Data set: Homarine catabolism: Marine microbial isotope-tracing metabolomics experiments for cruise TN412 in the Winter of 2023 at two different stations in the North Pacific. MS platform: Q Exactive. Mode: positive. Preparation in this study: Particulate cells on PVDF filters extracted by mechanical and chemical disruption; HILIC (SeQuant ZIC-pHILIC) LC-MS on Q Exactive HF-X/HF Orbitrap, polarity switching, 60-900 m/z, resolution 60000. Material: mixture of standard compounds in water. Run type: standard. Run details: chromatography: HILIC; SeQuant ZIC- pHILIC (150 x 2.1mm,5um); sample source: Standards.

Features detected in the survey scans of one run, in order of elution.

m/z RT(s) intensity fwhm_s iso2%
274.910 142 1.2e5 43 -
340.882 142 4.8e4 33 -
89.108 142 3.5e4 57 -
125.038 143 6.0e4 29 -
226.211 143 2.8e4 11 -
170.129 143 2.5e4 6 -
112.051 144 3.1e4 6 -
215.077 144 2.8e4 22 -
172.097 144 2.5e4 23 -
251.223 145 2.5e4 8 -
186.222 146 2.9e4 54 -
119.090 147 7.4e4 28 -
318.900 147 3.4e4 42 -
88.051 147 3.3e4 28 -
122.007 147 3.2e4 38 -
225.207 148 1.3e5 48 -
120.972 148 3.3e4 19 -
292.908 148 3.2e4 28 -
102.034 148 2.6e4 8 -
61.040 148 2.2e5 17 -
112.051 148 3.4e4 8 -
112.175 148 3.2e4 14 -
82.538 149 3.0e4 31 -
365.207 149 2.9e4 23 -
132.102 149 2.5e4 7 -
186.944 150 5.8e4 39 -
141.051 150 4.9e4 37 -
159.031 150 3.3e4 69 -
151.062 151 1.2e5 17 -
252.025 151 4.6e4 30 -
162.985 151 2.8e4 16 -
153.139 152 4.2e4 101 -
402.016 152 2.4e4 12 -
160.097 154 2.9e4 46 -
62.061 155 1.0e5 93 -
340.348 155 3.5e4 70 -
155.012 155 3.3e4 24 -
239.149 155 2.5e4 8 -
304.249 155 2.5e4 6 -
85.077 157 1.8e5 10 -
362.023 157 4.4e4 36 -
296.918 157 3.8e4 23 -
116.017 157 3.3e4 28 -
266.007 157 2.6e4 15 -
104.107 157 2.5e4 8 -
253.924 158 2.8e4 11 -
70.066 159 9.2e4 68 -
424.264 159 2.5e4 14 -
400.916 159 3.9e4 33 -
342.107 159 2.8e4 22 -
239.148 159 2.6e4 7 -
74.061 160 2.3e5 25 -
112.421 160 4.4e4 21 -
213.094 160 3.8e4 22 -
184.889 160 3.2e4 23 -
112.062 160 2.8e4 33 -
108.045 160 2.4e4 15 -
355.368 161 2.4e4 8 -
150.027 162 3.8e4 15 -
152.047 162 3.7e4 76 -
319.895 162 3.2e4 43 -
164.082 162 2.6e4 22 -
384.359 162 2.6e4 14 -
195.088 163 4.6e4 36 -
119.061 163 3.6e4 16 -
313.143 163 3.2e4 42 -
418.094 163 2.8e4 13 -
102.055 163 2.7e4 15 -
163.076 163 2.4e4 61 -
80.050 164 1.3e5 27 -
124.053 164 1.1e5 17 -
373.036 165 1.8e5 16 -
96.081 165 7.8e4 24 -
257.267 165 4.2e4 16 -
164.136 165 3.9e4 66 -
112.421 165 3.3e4 5 -
149.082 166 3.0e4 14 -
96.045 168 6.0e4 25 -
141.114 168 3.5e4 56 -
216.095 168 3.4e4 16 -
61.040 169 2.4e5 16 -
226.054 169 2.5e4 17 -
296.918 170 3.3e4 8 -
146.980 170 9.7e4 41 -
122.097 170 3.4e4 32 -
158.081 170 3.4e4 39 -
107.967 170 3.4e4 35 -
102.034 170 2.8e4 18 -
89.060 170 2.8e4 6 -
95.025 171 9.1e4 26 -
93.045 171 3.7e4 54 -
112.024 171 3.1e4 46 -
139.050 171 2.9e4 37 -
282.030 171 2.8e4 16 -
68.050 171 2.6e4 10 -
239.149 172 3.8e4 29 -
355.935 172 3.5e4 18 -
380.875 172 2.7e4 37 -
219.048 172 2.6e4 12 -
227.201 173 3.0e4 18 -
